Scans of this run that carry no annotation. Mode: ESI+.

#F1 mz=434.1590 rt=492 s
ProductMz: 130.0663; 145.0500; 160.0764; 188.0774; 219.1025; 244.1007; 245.1114; 256.0992; 257.1094; 258.1190; 259.1261; 264.1320; 269.0997; 269.1203; 271.1654; 273.1074; 275.1181; 285.1049; 285.1176; 287.1168; 288.0978; 288.1274; 299.1127; 299.1257; 374.1303; 375.1422; 386.1293; 401.1547; 402.1342; 403.1317; 404.1781; 405.1815; 416.1369; 416.1726; 416.1902; 417.2817
int: 13; 10; 100; 9; 15; 5; 5; 7; 92; 8; 10; 5; 6; 5; 6; 10; 15; 9; 6; 12; 5; 5; 5; 9; 10; 6; 7; 12; 11; 6; 23; 12; 8; 33; 13; 6

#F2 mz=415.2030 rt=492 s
ProductMz: 103.0471; 119.0425; 119.0833; 119.0943; 121.0541; 121.1037; 125.1002; 144.0208; 155.0469; 160.0899; 165.0714; 166.0478; 199.1054; 204.0026; 219.1379; 225.1127; 226.1121; 226.1230; 229.0944; 229.1173; 233.1582; 235.1040; 248.1949; 258.1109; 269.1007; 279.1614; 289.1794; 291.1625; 299.1104; 307.1573; 334.8516; 375.0953; 375.2568; 384.1157; 384.2462; 387.1347
int: 5; 4; 6; 3; 3; 3; 3; 4; 3; 3; 3; 3; 3; 3; 6; 100; 5; 4; 6; 3; 3; 3; 4; 3; 3; 5; 3; 4; 5; 3; 4; 4; 34; 3; 3; 3

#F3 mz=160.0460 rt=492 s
ProductMz: 55.0211; 68.9853; 77.0308; 79.0550; 89.0406; 90.0439; 90.0509; 91.0528; 91.0639; 101.0383; 102.0476; 102.0548; 103.0569; 104.0499; 105.0738; 115.0516; 116.0492; 117.0574; 117.0684; 118.0579; 119.0908; 120.0085; 127.0472; 128.0518; 128.0613; 129.0515; 129.0603; 130.0675; 131.0766; 141.0708; 143.0873; 144.0388; 144.0473; 145.0527; 145.0648; 145.0912
int: 7; 5; 4; 4; 22; 11; 16; 13; 9; 11; 21; 7; 13; 4; 7; 9; 12; 100; 13; 8; 6; 6; 4; 21; 10; 15; 46; 19; 4; 4; 9; 4; 4; 4; 5; 5

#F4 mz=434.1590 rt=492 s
ProductMz: 128.0701; 130.0670; 160.0775; 161.0826; 188.0784; 189.1373; 243.0905; 255.0951; 256.0947; 256.1153; 257.1086; 257.1252; 258.0891; 258.1007; 258.1168; 269.1035; 270.1081; 271.0794; 273.1069; 276.1230; 287.1220; 305.2108; 340.1322; 375.1471; 393.1661; 393.2289; 400.1452; 401.1451; 402.1093; 403.1330; 404.1730; 404.1955; 416.1656; 417.1894; 419.1608; 419.2714
int: 4; 9; 100; 5; 12; 5; 5; 6; 6; 12; 72; 11; 5; 4; 16; 5; 5; 4; 6; 6; 20; 4; 6; 5; 5; 4; 4; 18; 4; 12; 22; 7; 7; 6; 5; 6

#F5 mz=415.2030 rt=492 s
ProductMz: 99.0856; 109.0394; 109.0669; 119.0848; 165.0454; 165.0982; 167.0445; 170.0836; 175.1436; 177.0930; 177.1625; 203.0968; 209.0877; 225.1137; 226.1006; 226.1213; 247.1044; 267.0827; 286.0845; 288.1474; 303.1109; 309.1079; 313.0052; 317.1832; 328.0780; 354.7231; 357.2315; 373.1599; 375.1968; 375.2148; 375.2510; 375.2676; 377.6895; 397.2004; 401.1617; 415.2066
int: 7; 5; 4; 25; 5; 4; 5; 4; 5; 4; 6; 4; 6; 59; 4; 7; 5; 12; 7; 14; 4; 5; 12; 5; 4; 5; 4; 4; 5; 4; 100; 26; 4; 5; 11; 9

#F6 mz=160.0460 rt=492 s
ProductMz: 52.9999; 74.0225; 77.0414; 79.0577; 89.0392; 90.0446; 90.0509; 91.0484; 91.0574; 101.0376; 102.0451; 102.0533; 103.0542; 110.0198; 115.0492; 116.0497; 117.0584; 118.0576; 118.0640; 119.0846; 120.0048; 127.0422; 127.9476; 128.0416; 128.0556; 129.0501; 129.0583; 129.0670; 132.0938; 144.0424; 144.0831; 144.9943; 145.0499; 145.0590
int: 2; 4; 9; 2; 21; 8; 8; 3; 3; 2; 10; 2; 5; 3; 3; 5; 100; 2; 4; 2; 4; 2; 3; 2; 12; 7; 15; 5; 4; 4; 3; 2; 5; 9

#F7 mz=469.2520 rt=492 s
ProductMz: 133.1025; 135.0474; 140.1109; 144.0895; 182.1652; 183.1508; 199.0962; 207.1271; 217.0969; 217.1088; 217.1219; 218.1093; 224.1732; 227.0995; 231.1023; 267.1330; 288.0700; 290.1656; 293.1774; 307.1757; 337.2010; 347.0938; 355.0851; 357.0073; 369.1499; 369.1636; 370.2094; 372.1051; 381.1833; 383.2070; 388.1778; 399.2063; 407.2808; 411.2073; 429.2041; 451.2651
int: 18; 25; 23; 32; 26; 18; 22; 27; 31; 56; 18; 21; 22; 17; 27; 20; 22; 17; 21; 18; 24; 37; 30; 21; 75; 26; 21; 18; 24; 22; 23; 100; 38; 53; 33; 41

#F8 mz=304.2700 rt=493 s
ProductMz: 58.0649; 58.0705; 91.0545; 92.0572; 212.2377; 213.2410; 243.0929
int: 3; 1; 100; 3; 71; 7; 3

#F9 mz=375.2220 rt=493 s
ProductMz: 121.0713; 121.1037; 123.1160; 137.1397; 147.1257; 163.1189; 173.9703; 177.0266; 187.0888; 199.0496; 201.0777; 203.0614; 215.0831; 217.1304; 247.1730; 249.1259; 256.2665; 258.1129; 259.1043; 269.9834; 282.1868; 289.1366; 293.1765; 301.2539; 305.0668; 316.1056; 317.1845; 318.1753; 334.1861; 335.1646; 335.2215; 336.1645; 357.2386; 358.2482; 359.2376; 360.2046
int: 9; 2; 2; 4; 2; 2; 2; 3; 2; 3; 2; 2; 2; 3; 2; 2; 2; 2; 2; 3; 2; 4; 5; 3; 4; 2; 5; 2; 2; 100; 2; 4; 16; 3; 2; 2

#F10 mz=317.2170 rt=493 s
ProductMz: 67.0552; 79.0578; 81.0716; 91.0521; 91.0577; 93.0693; 93.0740; 95.0851; 105.0692; 107.0850; 107.0922; 109.0699; 109.1034; 119.0857; 121.0650; 121.0998; 121.1071; 123.0799; 133.1002; 133.1074; 135.0766; 135.0862; 135.1163; 145.1032; 147.1179; 149.1331; 157.1046; 163.1112; 165.1276; 177.1251; 257.1033; 257.1169; 271.2540; 277.1596; 289.2519; 289.2688
int: 19; 16; 48; 38; 41; 39; 22; 51; 100; 85; 23; 16; 17; 65; 73; 57; 23; 28; 30; 20; 26; 32; 24; 36; 29; 60; 16; 22; 46; 25; 28; 33; 18; 21; 91; 19

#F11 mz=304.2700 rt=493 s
ProductMz: 58.0660; 91.0541; 92.0574; 212.2380; 213.2412; 228.1408; 243.0920
int: 4; 100; 4; 78; 6; 1; 3

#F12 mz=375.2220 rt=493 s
ProductMz: 67.0545; 106.0636; 109.1093; 123.0840; 135.0923; 161.1062; 176.0767; 182.0213; 189.0086; 193.0933; 197.1453; 209.1152; 215.1499; 224.1611; 237.1518; 239.1224; 258.1051; 259.1372; 273.1052; 276.1777; 288.1536; 290.2697; 293.1268; 299.2125; 317.1668; 329.2696; 334.2026; 335.1616; 348.2835; 356.8261; 357.2325; 357.2466; 358.2379; 359.1427; 364.0266; 373.2140
int: 2; 2; 3; 2; 2; 3; 2; 2; 2; 3; 2; 3; 2; 4; 2; 4; 2; 2; 2; 2; 2; 4; 2; 2; 3; 2; 5; 100; 4; 2; 4; 2; 4; 2; 2; 3

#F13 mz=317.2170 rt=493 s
ProductMz: 79.0573; 81.0695; 91.0527; 91.0590; 93.0705; 95.0826; 95.0884; 105.0707; 107.0859; 109.0637; 117.0695; 119.0883; 121.0643; 121.0735; 121.1001; 131.0817; 131.0914; 133.0975; 133.1044; 135.0812; 135.1229; 145.1035; 147.1158; 149.0974; 149.1318; 159.1184; 163.1115; 165.1320; 177.1277; 191.1461; 257.1054; 257.1142; 275.2603; 289.2497; 289.2634; 290.2568
int: 23; 50; 27; 27; 72; 18; 20; 80; 100; 12; 21; 29; 48; 21; 44; 18; 26; 20; 47; 36; 17; 36; 37; 15; 14; 27; 32; 23; 32; 14; 15; 19; 15; 55; 48; 13

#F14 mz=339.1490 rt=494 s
ProductMz: 92.0578; 121.1010; 137.0608; 160.0985; 160.1181; 161.0448; 167.0566; 170.9990; 177.0657; 187.1112; 192.1430; 197.1320; 198.0975; 206.1443; 214.0879; 226.1201; 243.1114; 245.1139; 246.1297; 252.1595; 256.0947; 258.1001; 261.0184; 274.2153; 279.1579; 279.2048; 279.7958; 291.0364; 293.1669; 298.1822; 298.2057; 314.1620; 321.1555; 321.2346; 321.2586; 339.1507
int: 18; 19; 22; 18; 26; 18; 20; 21; 29; 18; 22; 18; 32; 21; 18; 18; 35; 28; 22; 29; 22; 18; 17; 22; 24; 19; 17; 35; 19; 39; 18; 42; 100; 34; 31; 35

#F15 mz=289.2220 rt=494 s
ProductMz: 69.0706; 81.0709; 95.0891; 105.0730; 119.0826; 123.0829; 123.1208; 131.0858; 133.0745; 135.0788; 145.1015; 148.1173; 155.0824; 163.1354; 173.0938; 175.1512; 191.1757; 197.1363; 201.0940; 203.1522; 205.1925; 213.1304; 215.1469; 218.1901; 225.1450; 243.1747; 243.1911; 244.1730; 248.2064; 248.2152; 256.1107; 257.1071; 258.1081; 258.1237; 271.1652; 275.1401
int: 11; 10; 8; 22; 9; 21; 14; 10; 13; 8; 27; 7; 11; 10; 11; 8; 12; 17; 8; 7; 12; 7; 17; 7; 7; 100; 21; 8; 29; 13; 7; 48; 7; 12; 12; 11

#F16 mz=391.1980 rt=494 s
ProductMz: 107.0854; 130.0606; 142.0896; 145.0937; 161.0986; 170.0834; 190.1221; 191.0390; 192.1133; 201.0624; 210.0893; 213.1250; 217.1649; 218.9039; 219.0986; 223.1077; 224.1228; 235.9975; 237.1102; 265.0896; 265.1389; 275.1563; 275.2071; 292.0559; 304.1266; 317.2535; 324.1329; 329.1867; 329.2291; 333.1777; 333.2059; 345.2017; 351.2137; 364.2471; 373.1982; 373.2120
int: 23; 25; 30; 23; 29; 23; 29; 54; 29; 23; 30; 43; 37; 26; 28; 39; 24; 28; 29; 36; 24; 48; 29; 23; 28; 37; 28; 36; 26; 29; 89; 46; 28; 31; 28; 100

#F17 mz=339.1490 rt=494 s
ProductMz: 105.0340; 115.0970; 123.0774; 135.0750; 147.1257; 148.1216; 156.0960; 157.1096; 158.1886; 191.1075; 195.1061; 197.8996; 207.1163; 208.0539; 221.0916; 224.1377; 235.1719; 246.1800; 249.1369; 253.1112; 258.1037; 265.1722; 269.0716; 277.1632; 277.2432; 293.1556; 293.1953; 293.2474; 297.2014; 298.1535; 307.2262; 310.2618; 321.1557; 321.1723; 322.1497; 322.1613
int: 31; 16; 16; 16; 19; 20; 18; 19; 19; 20; 20; 32; 20; 17; 16; 36; 31; 17; 18; 20; 100; 19; 27; 25; 23; 30; 23; 49; 27; 23; 27; 23; 25; 32; 19; 28

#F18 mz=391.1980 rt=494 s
ProductMz: 85.0641; 109.0782; 134.0251; 143.1104; 155.0817; 170.0043; 197.1084; 202.0336; 209.1206; 221.0873; 221.1124; 222.1227; 223.0849; 232.0190; 237.0871; 238.0964; 249.1821; 253.1463; 259.1695; 263.0568; 275.1196; 275.2008; 276.1549; 291.1378; 302.2120; 302.2531; 303.2350; 326.6590; 327.2057; 329.2471; 332.1584; 333.1909; 345.2476; 351.1893; 362.1808; 373.2347
int: 13; 24; 13; 17; 15; 13; 13; 21; 27; 15; 13; 22; 42; 14; 20; 13; 13; 32; 13; 14; 13; 15; 14; 15; 15; 40; 13; 15; 18; 20; 17; 15; 19; 100; 20; 33

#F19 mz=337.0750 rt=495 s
ProductMz: 91.0566; 142.0712; 147.0463; 147.0783; 149.0605; 149.0692; 151.0739; 161.0952; 168.1061; 179.0642; 192.1020; 206.0261; 213.8991; 220.1355; 221.0553; 244.1003; 249.1595; 249.1821; 251.1060; 251.1343; 252.0728; 263.1657; 272.1184; 277.1675; 278.1081; 281.0640; 290.2641; 291.2633; 294.2612; 296.1388; 301.1861; 317.0786; 319.2968; 320.2060; 322.1564; 323.2629
int: 38; 84; 33; 31; 79; 51; 30; 40; 72; 38; 40; 60; 30; 40; 30; 35; 33; 55; 100; 46; 34; 48; 35; 32; 30; 70; 82; 55; 38; 32; 46; 38; 42; 41; 37; 41

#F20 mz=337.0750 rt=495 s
ProductMz: 70.9842; 93.0307; 105.0330; 107.0853; 109.0395; 121.1000; 125.0198; 128.0616; 132.0374; 149.0587; 149.0657; 150.1256; 163.0721; 171.1221; 175.1088; 177.0235; 185.1290; 195.0331; 197.1176; 207.1089; 215.0727; 231.0939; 235.1664; 249.1557; 255.0920; 256.1141; 256.1267; 256.2596; 276.2278; 277.1776; 278.1407; 279.1846; 297.1486; 319.2432; 319.2633; 320.1664
int: 41; 32; 38; 78; 51; 76; 31; 53; 31; 63; 30; 100; 35; 37; 32; 34; 30; 31; 38; 35; 68; 43; 38; 68; 76; 35; 72; 58; 34; 51; 31; 58; 35; 32; 34; 31

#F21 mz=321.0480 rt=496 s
ProductMz: 65.0377; 99.0485; 105.0334; 105.0694; 130.0676; 145.1103; 149.0578; 149.0686; 150.0674; 150.0773; 161.1121; 173.0937; 188.0828; 191.0329; 193.0843; 199.0986; 208.0623; 215.1730; 216.0873; 222.1140; 233.0824; 238.1475; 239.0260; 242.1112; 248.1546; 258.1075; 260.0462; 262.8816; 275.0774; 275.0904; 276.0850; 276.1014; 280.2253; 287.0982; 293.1197; 294.1074
int: 11; 14; 73; 21; 14; 29; 95; 100; 12; 31; 20; 21; 20; 14; 12; 37; 14; 12; 22; 17; 14; 12; 12; 26; 14; 22; 23; 13; 22; 26; 28; 13; 13; 13; 11; 14

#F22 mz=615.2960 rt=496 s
ProductMz: 99.0505; 112.1158; 115.0819; 133.0867; 149.0284; 160.0747; 171.0347; 185.0834; 207.0636; 224.1161; 227.0812; 229.0568; 245.0723; 269.0918; 301.0743; 316.1942; 326.1457; 337.0999; 337.1133; 337.2324; 338.1054; 338.1178; 363.1099; 390.9963; 391.2479; 391.2852; 399.0744; 420.6870; 423.0824; 510.3745; 515.2289; 517.2458; 575.1739; 584.3107; 586.2907; 598.1909
int: 17; 16; 20; 35; 14; 21; 16; 16; 22; 14; 22; 26; 19; 15; 26; 19; 16; 21; 85; 16; 25; 35; 26; 15; 100; 19; 19; 15; 16; 23; 15; 15; 20; 27; 18; 16

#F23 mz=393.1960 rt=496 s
ProductMz: 81.0736; 109.0989; 121.1044; 127.0389; 129.0561; 131.0803; 147.1211; 156.0742; 177.0970; 183.1785; 193.1235; 211.1181; 211.1565; 222.0835; 226.0114; 247.1702; 249.1277; 274.2403; 278.1616; 280.1724; 287.2066; 289.1735; 290.1102; 307.1588; 320.2091; 320.6671; 331.2675; 335.1876; 336.1486; 341.1429; 349.2374; 350.2294; 350.2423; 352.1806; 353.2122; 376.2614
int: 3; 3; 7; 15; 15; 3; 3; 3; 3; 3; 3; 8; 4; 4; 4; 4; 4; 4; 3; 3; 4; 8; 3; 3; 3; 3; 3; 4; 3; 3; 100; 6; 15; 4; 4; 3

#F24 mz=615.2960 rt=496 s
ProductMz: 105.0775; 133.0994; 145.0548; 160.0820; 208.0681; 215.1559; 232.1043; 264.1109; 265.1070; 273.1823; 314.2030; 337.0904; 337.1065; 391.2314; 391.2457; 391.2650; 392.2357; 410.7874; 418.2212; 423.2605; 427.1567; 430.9804; 445.7404; 446.3027; 454.1842; 455.2256; 482.9334; 492.2693; 500.3112; 505.2066; 515.2598; 536.2488; 545.3233; 554.2087; 585.1798; 598.4189
int: 21; 36; 26; 41; 22; 21; 27; 30; 30; 21; 30; 44; 50; 29; 100; 25; 30; 19; 26; 19; 19; 23; 26; 20; 22; 19; 34; 20; 27; 30; 19; 30; 26; 25; 26; 19

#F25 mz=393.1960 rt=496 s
ProductMz: 101.0444; 110.0676; 110.0802; 120.0794; 127.0419; 129.0556; 156.0750; 167.0878; 189.0931; 190.0896; 193.0497; 196.0275; 223.1006; 226.1767; 240.0289; 247.0813; 279.1606; 281.1241; 296.0689; 311.0573; 312.1194; 313.1288; 323.1170; 323.1537; 336.2324; 338.1836; 349.2368; 350.2378; 350.2550; 353.1789; 357.3121; 361.1947; 370.1913; 375.6598; 376.2699; 393.1939
int: 5; 11; 3; 3; 4; 7; 8; 5; 29; 6; 5; 4; 4; 5; 6; 6; 9; 3; 4; 5; 5; 3; 4; 8; 7; 3; 100; 9; 4; 5; 4; 7; 4; 5; 5; 12

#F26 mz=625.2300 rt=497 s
ProductMz: 195.0611; 195.0758; 209.0624; 281.1031; 282.1080; 305.1314; 337.0378; 348.7213; 367.1365; 368.1374; 369.1577; 385.1624; 402.1628; 407.1103; 453.1684; 453.1919; 454.1827; 461.2281; 465.2475; 466.1049; 477.1673; 496.2522; 500.7743; 518.0975; 539.1871; 539.2135; 539.8351; 540.2186; 559.1434; 590.7260; 594.1987; 594.2829; 596.1617; 615.7974
int: 9; 19; 5; 40; 14; 8; 7; 10; 100; 9; 5; 7; 6; 6; 88; 29; 16; 5; 7; 6; 12; 12; 6; 6; 9; 80; 11; 10; 5; 7; 6; 5; 9; 7

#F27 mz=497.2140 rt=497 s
ProductMz: 110.0323; 110.0424; 111.0454; 123.0145; 123.0428; 126.0504; 151.0800; 154.0904; 209.0770; 210.0866; 211.0891; 211.1043; 232.1700; 239.1434; 240.0092; 245.1086; 255.1787; 274.1067; 277.1844; 279.0701; 283.1699; 309.1284; 309.1447; 310.1382; 311.1559; 314.3012; 320.1910; 338.1332; 339.1933; 349.2065; 366.6937; 397.1798; 397.1971; 402.2542; 438.1120; 443.3452
int: 17; 9; 1; 1; 20; 1; 2; 1; 2; 100; 8; 6; 1; 2; 3; 2; 1; 2; 1; 1; 2; 14; 5; 3; 6; 1; 1; 1; 2; 1; 1; 2; 2; 4; 1; 1

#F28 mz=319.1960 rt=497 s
ProductMz: 83.0862; 109.1002; 117.0571; 124.1023; 144.0847; 158.0586; 161.0927; 170.1100; 172.0723; 183.0788; 185.0818; 187.1314; 191.0664; 195.1095; 199.1483; 201.0479; 205.1015; 211.1106; 214.1594; 227.1407; 232.1074; 243.0962; 255.0974; 256.1006; 256.1090; 257.1063; 257.1217; 258.0979; 258.1141; 259.1256; 262.0808; 273.1045; 277.0980; 278.1658; 279.1659; 319.1955
int: 4; 4; 3; 4; 4; 4; 4; 4; 3; 3; 6; 7; 3; 4; 3; 4; 7; 3; 7; 5; 4; 5; 4; 35; 13; 100; 27; 3; 25; 5; 3; 12; 4; 10; 7; 20

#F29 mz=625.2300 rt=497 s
ProductMz: 139.0836; 160.0777; 271.1976; 281.1001; 301.1951; 305.1797; 348.2520; 367.1327; 367.1535; 368.1406; 431.1720; 453.1757; 454.1778; 476.2728; 514.2479; 539.2104; 540.2158
int: 6; 6; 5; 37; 6; 5; 7; 100; 23; 26; 5; 99; 5; 4; 9; 81; 29

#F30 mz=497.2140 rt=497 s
ProductMz: 110.0330; 110.0414; 123.0427; 145.0515; 158.0738; 161.0742; 209.0718; 209.0819; 210.0869; 211.0915; 246.1322; 273.1057; 303.1177; 309.1305; 310.1407; 311.1483; 312.1490; 313.1085; 315.1446; 339.1375; 392.2764; 393.2493; 397.1739; 397.1901; 436.2741; 451.2815; 455.2514; 457.2225; 479.2139; 479.2417; 479.2920; 480.3174
int: 21; 11; 12; 1; 1; 1; 1; 1; 100; 13; 1; 1; 1; 11; 5; 14; 2; 1; 1; 2; 1; 1; 1; 3; 1; 2; 3; 1; 1; 1; 1; 1

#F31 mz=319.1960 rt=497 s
ProductMz: 95.0885; 105.0157; 133.0362; 146.0670; 147.1158; 149.1328; 151.1106; 158.0555; 163.0782; 172.0795; 179.1070; 184.0797; 189.1378; 190.1588; 193.1042; 194.0931; 196.1209; 203.0843; 203.1036; 221.1949; 232.1031; 235.1296; 237.1297; 256.0992; 256.1070; 257.1078; 257.1227; 258.0989; 258.1182; 272.0943; 273.1007; 278.1251; 278.1717; 279.1444; 291.1057; 301.0914
int: 10; 5; 4; 4; 7; 9; 4; 5; 5; 5; 7; 6; 6; 5; 4; 4; 5; 5; 7; 5; 5; 4; 9; 38; 15; 100; 13; 7; 12; 6; 4; 6; 11; 6; 6; 8

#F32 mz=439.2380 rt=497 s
ProductMz: 123.0915; 129.0709; 131.0787; 135.0590; 143.0761; 146.0599; 147.0885; 152.1078; 168.0437; 184.0750; 205.0732; 217.1274; 223.9438; 236.1066; 237.2364; 241.0405; 241.1651; 260.1790; 265.1315; 298.2552; 307.8391; 334.6750; 349.2552; 357.2112; 365.2100; 367.1127; 367.2156; 371.1436; 378.1959; 378.2065; 379.2078; 381.9399; 395.2124; 396.3564; 399.1505; 409.2264
int: 30; 83; 45; 41; 41; 29; 57; 45; 34; 35; 35; 55; 56; 32; 34; 30; 30; 45; 33; 37; 54; 30; 46; 41; 40; 34; 49; 39; 80; 53; 45; 33; 100; 40; 49; 56

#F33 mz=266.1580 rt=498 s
ProductMz: 81.0734; 91.0558; 95.0883; 97.0716; 101.9540; 109.1051; 119.0860; 121.1016; 122.0250; 135.1141; 136.9350; 147.1195; 150.0304; 161.0331; 161.1303; 171.1079; 175.1509; 194.0948; 195.1053; 196.0740; 208.1109; 209.1297; 210.1249; 210.1385; 211.1262; 217.1862; 217.1943; 222.1351; 223.1364; 235.0953; 236.1381; 236.1483; 238.1583; 247.1203; 250.1725; 251.1666
int: 21; 47; 79; 59; 24; 27; 88; 75; 26; 32; 32; 34; 20; 22; 29; 38; 31; 45; 23; 44; 38; 100; 43; 29; 26; 22; 27; 29; 25; 32; 31; 25; 27; 41; 49; 36

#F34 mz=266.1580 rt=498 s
ProductMz: 93.0732; 94.0753; 95.0930; 96.0904; 105.0700; 109.0951; 109.1023; 109.1082; 121.1095; 133.0643; 134.1017; 135.1273; 147.1154; 148.1309; 159.0828; 172.1070; 184.1147; 194.0978; 208.1113; 210.1335; 210.1852; 211.1432; 217.1953; 222.1245; 224.1231; 225.0553; 227.0344; 231.1174; 234.1360; 236.1547; 238.1237; 250.1644; 251.1667; 252.1713; 264.1836; 266.1566
int: 39; 23; 41; 23; 36; 54; 60; 33; 27; 26; 30; 23; 33; 34; 41; 27; 26; 76; 30; 46; 23; 38; 100; 43; 50; 39; 60; 35; 26; 59; 32; 57; 98; 30; 23; 30

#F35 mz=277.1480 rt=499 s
ProductMz: 69.0402; 79.0561; 91.0565; 93.0694; 95.0861; 105.0694; 107.0814; 109.1033; 111.0505; 116.0613; 119.0825; 119.0889; 120.0197; 133.1034; 137.0956; 147.1170; 147.1247; 150.0684; 163.1107; 165.0605; 171.1184; 173.0941; 175.1485; 188.1178; 191.1125; 199.1520; 201.0451; 203.0957; 209.1158; 220.1792; 233.1916; 236.1975; 247.1211; 248.1387; 250.0724; 261.0746
int: 40; 33; 76; 42; 45; 61; 22; 19; 17; 28; 40; 83; 27; 76; 20; 100; 46; 18; 31; 23; 21; 27; 18; 19; 31; 67; 49; 19; 43; 19; 18; 30; 63; 26; 20; 20

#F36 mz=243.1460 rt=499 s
ProductMz: 81.0719; 93.0759; 94.0680; 95.0858; 97.1029; 103.9983; 107.0882; 109.1024; 115.0514; 117.0697; 121.1003; 123.1142; 123.1230; 130.0822; 131.0900; 133.0545; 133.0692; 135.1192; 144.0789; 144.0859; 145.0738; 146.8206; 162.0918; 162.1005; 163.0943; 174.1265; 184.1175; 187.0928; 187.1465; 212.1432; 213.0950; 213.1194; 216.0840; 217.0912; 228.1397; 239.0890
int: 71; 31; 16; 28; 9; 9; 8; 41; 10; 15; 8; 16; 26; 16; 11; 9; 9; 11; 26; 17; 11; 11; 100; 51; 9; 11; 10; 19; 11; 23; 10; 15; 35; 28; 9; 10

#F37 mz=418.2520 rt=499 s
ProductMz: 89.0641; 91.0604; 105.0727; 107.0468; 121.0323; 137.0974; 149.0978; 151.0987; 153.1002; 167.1053; 167.1216; 168.1094; 177.1591; 177.1722; 195.1749; 197.0663; 209.1244; 223.1696; 224.0124; 225.1134; 226.1183; 228.1045; 237.0953; 237.1986; 249.1441; 261.0966; 264.1398; 264.1728; 281.0828; 287.1475; 339.2191; 339.2392; 341.1655; 357.2318; 400.2529; 401.2473
int: 2; 1; 2; 1; 2; 2; 1; 3; 1; 4; 2; 2; 2; 4; 2; 2; 2; 27; 1; 100; 12; 2; 3; 1; 2; 1; 1; 2; 4; 3; 1; 1; 2; 2; 2; 4

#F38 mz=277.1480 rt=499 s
ProductMz: 91.0565; 93.0715; 95.0553; 105.0682; 117.0754; 119.0906; 121.0652; 133.1083; 145.1032; 147.1185; 148.1268; 149.0264; 149.0940; 149.9100; 151.1170; 153.0285; 161.0954; 163.0851; 165.0914; 177.1340; 186.1532; 189.1630; 191.1078; 199.1544; 201.0400; 201.0464; 209.1224; 234.1343; 236.1966; 249.1496; 259.1825; 260.1773; 262.1634; 263.1690; 263.1807; 263.1939
int: 39; 31; 41; 100; 54; 63; 52; 44; 54; 90; 37; 29; 29; 27; 29; 37; 43; 33; 28; 52; 60; 35; 50; 28; 30; 63; 61; 63; 27; 31; 29; 28; 37; 33; 59; 47

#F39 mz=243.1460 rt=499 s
ProductMz: 55.0564; 67.0559; 67.0601; 79.0533; 79.0581; 81.0699; 93.0717; 95.0801; 95.0861; 97.1092; 105.0317; 105.0391; 106.0666; 109.0973; 117.0695; 118.0626; 123.1177; 142.0750; 144.0725; 144.0804; 145.0672; 147.0917; 157.0874; 160.1175; 160.1244; 161.1404; 162.0883; 162.1042; 187.1514; 188.1143; 193.0426; 215.0779; 216.0790; 216.0885; 228.0807; 228.1422
int: 19; 10; 20; 11; 10; 32; 26; 13; 53; 43; 13; 12; 9; 28; 10; 17; 19; 14; 15; 12; 21; 14; 10; 12; 10; 17; 100; 13; 16; 29; 11; 15; 48; 18; 31; 27

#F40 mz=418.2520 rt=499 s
ProductMz: 77.0450; 121.0332; 133.0845; 133.0920; 137.1293; 153.0928; 167.1074; 173.1422; 179.1166; 187.1653; 194.0701; 195.1699; 199.0975; 205.1009; 223.1729; 225.1119; 226.1066; 226.1156; 237.0885; 237.0985; 252.1784; 258.1105; 266.1205; 270.0620; 277.1431; 281.0792; 287.1490; 300.1447; 305.2706; 313.1988; 339.1648; 356.3438; 357.2268; 377.2097; 388.1700; 400.3063
int: 2; 10; 6; 3; 3; 6; 4; 4; 3; 4; 2; 3; 3; 3; 38; 100; 4; 10; 5; 4; 3; 3; 2; 3; 3; 14; 3; 2; 2; 4; 3; 3; 3; 3; 5; 5

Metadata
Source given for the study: cover crops
Preparation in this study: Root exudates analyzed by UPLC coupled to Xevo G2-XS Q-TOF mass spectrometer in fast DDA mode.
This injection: material: root exudate
Project: CoverCrop RootExudates LCMS/MS DDA
Keywords: cover crops
Repository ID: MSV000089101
